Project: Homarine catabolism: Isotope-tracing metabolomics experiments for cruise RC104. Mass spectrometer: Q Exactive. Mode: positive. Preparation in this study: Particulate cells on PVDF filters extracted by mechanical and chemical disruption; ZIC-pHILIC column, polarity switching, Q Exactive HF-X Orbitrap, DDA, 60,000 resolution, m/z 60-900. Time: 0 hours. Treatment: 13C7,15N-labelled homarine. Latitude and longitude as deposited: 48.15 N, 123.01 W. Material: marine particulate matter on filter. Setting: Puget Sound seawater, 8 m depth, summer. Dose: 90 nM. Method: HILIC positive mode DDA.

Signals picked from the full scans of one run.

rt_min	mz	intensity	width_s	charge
11.80	440.9951	9.1e3	14	-
11.80	289.9839	8.8e3	25	-
11.80	409.9841	7.8e3	34	-
11.82	179.9967	2.4e4	89	-
11.82	272.1425	1.7e4	94	-
11.82	308.9901	1.6e4	105	-
11.82	491.2234	1.6e4	17	-
11.82	159.0303	1.4e4	44	-
11.82	103.0869	1.3e4	24	-
11.82	253.9521	9.9e3	10	-
11.82	234.1851	9.3e3	27	-
11.82	77.0392	8.4e3	22	-
11.82	269.9738	7.8e3	25	-
11.85	95.0496	3.6e4	11	-
11.85	414.9802	3.1e4	54	-
11.85	502.9143	1.8e4	56	-
11.85	152.0359	1.3e4	71	-
11.85	375.1158	1.0e4	25	-
11.85	192.9540	6.9e3	14	-
11.87	498.9501	2.1e4	47	-
11.87	178.0824	1.4e4	75	-
11.87	172.1524	1.1e4	22	-
11.87	185.0319	7.8e3	13	-
11.87	628.9079	7.7e3	17	-
11.89	120.0327	1.1e4	10	-
11.89	133.0634	1.1e4	65	-
11.89	175.1229	9.7e3	25	-
11.89	101.0794	7.6e3	10	-
11.91	319.1139	1.9e4	40	-
11.91	359.1383	1.8e4	47	-
11.91	123.0654	1.5e4	32	-
11.91	222.0239	1.3e4	59	-
11.91	184.0373	1.1e4	17	-
11.91	114.1046	7.7e3	19	-
11.91	97.0401	7.7e3	24	-
11.94	454.9602	1.4e4	54	-
11.94	123.0553	1.3e4	15	-
11.94	524.8962	1.3e4	57	-
11.94	261.1079	7.8e3	12	-
11.96	133.0608	4.7e4	25	-
11.96	649.8814	2.0e4	53	-
11.96	104.0372	1.2e4	26	-
11.96	266.1232	1.2e4	22	-
11.98	88.0398	2.8e4	21	-
11.98	305.1705	2.0e4	17	-
11.98	365.0926	1.6e4	8	-
11.98	182.0278	1.4e4	23	-
11.98	162.1276	1.3e4	36	-
12.01	215.0889	2.0e4	24	-
12.01	280.9986	1.7e4	44	-
12.01	154.9477	1.1e4	22	-
12.01	352.2591	9.7e3	13	-
12.03	95.0495	3.5e4	12	-
12.03	183.1603	2.9e4	101	-
12.03	284.1965	2.9e4	151	-
12.03	320.1091	2.0e4	103	-
12.03	280.0018	1.6e4	129	-
12.03	99.0557	1.5e4	43	-
12.03	137.9802	1.4e4	25	-
12.03	365.1051	1.2e4	15	-
12.03	123.1123	1.1e4	12	-
12.03	669.8653	9.8e3	17	-
12.03	256.2632	9.1e3	11	-
12.03	501.9488	7.5e3	11	-
12.03	181.1626	7.4e3	22	-
12.05	115.0602	2.3e4	32	-
12.05	498.9147	1.1e4	40	-
12.05	663.8604	7.6e3	11	-
12.05	193.1334	7.4e3	7	-
12.08	136.0618	1.7e4	35	-
12.08	329.9639	1.3e4	77	-
12.08	131.0815	1.2e4	52	-
12.08	279.1589	1.1e4	11	-
12.08	145.9342	1.1e4	10	-
12.08	130.1339	1.0e4	72	-
12.08	240.9855	9.8e3	39	-
12.08	336.3256	9.0e3	10	-
12.08	184.0749	8.7e3	14	-
12.08	747.8298	8.3e3	10	-
12.10	647.8833	2.3e4	55	1
12.10	397.9707	2.0e4	62	-
12.10	126.0349	2.0e4	60	-
12.10	226.0240	1.1e4	69	-
12.10	236.0738	9.8e3	62	-
12.12	80.0500	1.8e4	64	-
12.12	69.0342	1.7e4	14	-
12.12	517.8910	1.5e4	31	-
12.12	198.1277	9.3e3	29	-
12.12	480.9395	8.8e3	28	-
12.14	153.0328	1.4e4	108	-
12.14	710.8793	8.6e3	25	-
12.17	123.0154	1.5e4	51	-
12.17	303.9589	8.5e3	26	-
12.17	226.1799	7.6e3	13	-
12.19	142.0479	1.8e4	7	-
12.19	74.0330	1.3e4	52	-
12.22	132.0654	2.8e4	19	-
12.22	128.0707	9.1e3	39	-
12.22	524.9660	8.8e3	8	-
12.22	225.0372	8.6e3	11	-
